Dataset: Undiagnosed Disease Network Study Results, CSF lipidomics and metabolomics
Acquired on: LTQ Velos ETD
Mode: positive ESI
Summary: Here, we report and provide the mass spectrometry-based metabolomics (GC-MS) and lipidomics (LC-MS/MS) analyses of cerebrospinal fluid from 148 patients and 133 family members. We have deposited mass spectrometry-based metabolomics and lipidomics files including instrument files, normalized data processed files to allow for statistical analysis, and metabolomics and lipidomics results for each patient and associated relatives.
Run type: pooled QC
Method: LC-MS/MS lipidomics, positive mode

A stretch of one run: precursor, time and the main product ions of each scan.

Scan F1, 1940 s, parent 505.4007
497.0864:100
487.2802:49
445.1302:45
447.1546:37
488.2789:33
421.0439:19
448.1359:17
423.1352:16
446.0982:15
355.3453:12
419.9691:10
387.1927:10
461.2744:9
405.3521:9
429.3524:8
349.0194:8
252.9742:7
389.2645:7

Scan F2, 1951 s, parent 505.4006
496.8404:100
487.2618:64
445.1842:51
488.3513:43
446.2642:37
497.5016:31
447.2214:24
421.0555:22
420.0735:17
469.2778:14
329.2319:11
355.2397:11
443.2430:11
283.1638:9
371.3422:9
448.2466:9
463.4096:8
387.2908:7

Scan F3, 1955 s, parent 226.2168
226.2148:100
166.0964:51
167.1858:28
141.1271:20
150.1079:10
168.1560:9
208.2213:8
209.2203:6
136.0519:2
165.1625:2
180.1677:1
99.0885:1
126.0968:1

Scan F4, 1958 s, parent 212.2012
212.1986:100
100.1173:46
152.0825:35
141.1476:33
153.1356:24
123.0681:11
194.2275:9
127.0573:9
126.1267:6
108.1003:4
122.1354:4
136.1646:3
58.0779:3
114.1362:3
193.1914:3
142.0463:2
128.1700:2
124.0184:2

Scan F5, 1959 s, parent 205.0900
149.1221:100
187.0658:36
163.1783:21
164.0949:19
147.0877:11
148.1129:6
123.0916:5
145.0905:5
159.1161:4
190.1908:4
134.1550:3
149.8127:3
108.9851:3
117.0773:3
188.0279:2
201.1049:2
173.0422:2

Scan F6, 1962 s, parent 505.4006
487.2065:100
496.8688:90
445.2521:74
488.3708:55
447.2457:40
497.4823:35
417.4811:24
446.4964:23
464.2424:22
421.1199:18
461.3722:17
345.1364:17
387.0836:16
423.1085:15
420.2459:14
463.2427:14
269.0901:14
331.1514:13

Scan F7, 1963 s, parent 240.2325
181.1756:100
100.1292:86
180.0798:62
141.1399:22
182.2052:18
223.1611:17
86.0964:14
222.2115:14
154.1054:13
123.1576:11
198.1712:11
194.1225:7
178.9578:6
169.1407:5
178.2114:4
143.1174:3
140.1591:3
152.1606:2

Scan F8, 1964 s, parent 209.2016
182.2046:100
191.1252:70
148.9822:49
124.1465:34
167.1370:28
153.1202:22
166.1396:15
138.1365:7
181.1117:6
125.1124:6
86.0093:4

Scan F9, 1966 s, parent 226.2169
166.0931:100
86.1100:58
167.1473:53
141.1296:36
208.2241:9
209.2416:9
184.2374:9
180.2012:3
58.0195:3
185.1186:3

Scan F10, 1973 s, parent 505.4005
505.3932:100
496.8547:36
487.4131:31
447.1736:25
445.1617:17
497.5043:15
488.2870:11
420.9050:10
448.3400:7
387.1897:7
428.3705:7
469.2525:7
446.2335:6
461.1745:5
431.3085:5
437.1726:5
443.3376:5
417.2708:4

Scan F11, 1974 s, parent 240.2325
181.1800:100
100.0778:93
180.1340:66
141.1155:32
223.2426:27
222.1180:19
164.1123:19
154.1900:14
155.1956:12
123.1401:11
194.1606:7
136.1015:7
142.1754:7
212.1705:5
198.1984:4
169.2075:3
179.1364:3
206.2402:2

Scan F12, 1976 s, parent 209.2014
209.2005:100
191.0523:29
139.1078:28
152.1387:27
192.2266:20
149.1095:20
124.1201:11
167.0470:10
153.1459:9
166.1770:4
181.1198:3
206.2006:2
151.0309:2
